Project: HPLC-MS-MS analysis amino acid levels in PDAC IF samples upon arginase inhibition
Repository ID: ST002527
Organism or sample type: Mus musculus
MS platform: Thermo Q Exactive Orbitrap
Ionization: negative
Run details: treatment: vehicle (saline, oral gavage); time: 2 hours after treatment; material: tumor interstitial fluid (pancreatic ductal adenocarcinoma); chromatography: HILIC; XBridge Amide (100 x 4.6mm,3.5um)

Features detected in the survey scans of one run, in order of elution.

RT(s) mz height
696 200.986 2.7e4
696 254.974 2.6e4
696 195.906 2.1e4
696 194.956 2.1e4
696 151.040 1.9e4
698 176.949 1.8e5
698 141.022 6.5e4
698 288.909 5.9e4
698 212.926 5.6e4
698 238.912 5.4e4
698 122.033 5.2e4
698 89.003 4.1e4
698 234.920 3.8e4
698 296.937 3.3e4
698 332.951 2.6e4
698 398.825 2.5e4
698 260.952 2.2e4
698 155.008 1.9e4
699 178.945 1.5e5
699 236.916 4.8e4
699 292.899 2.6e4
699 290.904 2.6e4
699 121.014 2.5e4
699 140.986 2.3e4
699 179.945 1.8e4
699 159.965 1.8e4
699 258.957 1.7e4
701 100.969 3.4e4
701 132.954 3.2e4
701 298.933 2.5e4
703 88.936 3.2e4
703 89.201 2.2e4
703 180.941 2.0e4
704 114.936 5.2e4
704 105.960 2.0e4
706 101.024 5.9e5
706 74.025 5.0e5
706 61.020 3.8e4
706 156.984 3.2e4
706 119.031 2.9e4
706 294.942 2.3e4
706 177.949 1.9e4
710 209.030 3.9e4
710 148.033 1.8e4
710 89.037 1.7e4
712 119.017 7.1e5
712 138.088 1.2e5
712 138.085 4.9e4
712 137.756 4.1e4
712 138.432 3.3e4
712 238.068 2.8e4
712 139.099 2.5e4
712 274.026 2.1e4
712 253.093 1.9e4
712 320.048 1.8e4
713 165.041 5.6e4
713 146.046 5.0e4
713 138.111 4.3e4
713 235.067 1.7e4
715 114.936 6.2e4
715 125.900 4.9e4
715 85.008 3.6e4
715 138.083 3.2e4
715 133.009 2.1e4
716 213.086 3.6e4
716 170.902 2.3e4
716 167.021 2.0e4
718 138.101 9.2e4
718 138.852 4.3e4
718 321.160 4.3e4
718 318.074 3.9e4
718 137.922 3.7e4
718 198.049 3.5e4
718 214.023 2.8e4
718 89.417 2.4e4
718 88.634 2.1e4
718 174.070 2.0e4
718 141.063 1.9e4
719 196.052 1.0e5
719 135.030 6.7e4
719 138.264 5.1e4
719 299.176 4.1e4
719 315.150 3.7e4
719 302.100 2.9e4
719 258.118 2.1e4
719 138.108 2.0e4
719 185.046 1.9e4
719 137.925 1.8e4
721 236.070 4.3e5
721 220.097 4.0e5
721 137.096 2.7e5
721 195.051 2.5e5
721 138.099 2.1e5
721 138.088 1.7e5
721 138.098 1.7e5
721 234.081 1.5e5
721 296.083 8.9e4
721 312.059 8.0e4
721 138.138 7.9e4
721 138.049 7.4e4
721 189.125 5.8e4
721 89.048 4.2e4
721 223.071 3.5e4
721 229.059 3.4e4
721 282.252 2.4e4
721 130.093 2.1e4
721 155.008 2.0e4
721 371.105 1.9e4
721 88.988 1.8e4
722 212.026 6.8e4
722 138.854 4.3e4
722 137.340 4.3e4
722 276.128 3.9e4
722 334.048 2.0e4
722 136.087 1.9e4
724 354.106 2.3e4
724 186.077 2.2e4
724 132.080 2.0e4
724 100.961 1.8e4
724 301.052 1.8e4
725 119.017 6.9e5
725 114.936 6.9e4
725 138.111 3.8e4
725 137.341 3.2e4
725 89.031 2.0e4
725 445.187 1.9e4
727 138.104 2.8e4
727 138.150 2.3e4
728 138.056 1.8e4
730 155.046 1.7e4
731 138.137 7.3e4
731 138.076 3.7e4
731 89.200 1.8e4
731 137.758 1.7e4
733 238.892 3.0e4
733 163.025 2.8e4
734 98.972 5.4e5
734 74.025 4.7e5
734 152.109 8.9e4
734 145.093 3.9e4
734 138.113 3.4e4
734 119.031 2.2e4
734 257.045 2.1e4
734 130.060 1.9e4
734 130.023 1.8e4
734 307.151 1.7e4
736 141.012 6.0e4
736 281.090 4.2e4
736 265.116 3.6e4
736 152.115 2.5e4
737 141.023 5.9e4
737 198.976 2.3e4
737 319.064 2.1e4
737 219.031 1.7e4
739 227.101 8.6e4
739 125.900 6.1e4
739 146.096 3.3e4
739 203.057 3.2e4
739 219.089 2.8e4
739 303.087 2.1e4
740 114.056 6.7e5
740 74.025 4.7e5
740 73.030 4.1e5
740 182.109 6.1e4
740 110.899 5.5e4
740 173.105 3.2e4
740 119.073 3.0e4
740 182.116 2.0e4
742 243.075 9.1e4
742 119.031 2.8e4
742 235.115 2.5e4
743 159.114 1.8e5
743 241.086 4.1e4
743 89.034 3.1e4
743 251.089 2.7e4
743 241.071 2.1e4
743 192.067 1.7e4
748 155.008 2.0e4
749 119.017 7.4e5
749 125.900 4.2e4
751 108.902 7.0e4
751 270.935 2.1e4
751 269.249 1.7e4
755 141.012 5.6e4
755 214.922 2.1e4
757 114.936 6.0e4
757 260.952 2.1e4
760 130.092 2.1e4
761 296.937 2.5e4
763 89.003 4.1e4
764 121.031 4.6e4
767 238.912 2.8e4
767 140.986 2.1e4
775 141.011 5.4e4
775 156.984 3.1e4
775 113.036 1.7e4
777 323.146 2.0e4
777 141.026 1.8e4
778 125.900 5.8e4
778 141.024 2.5e4
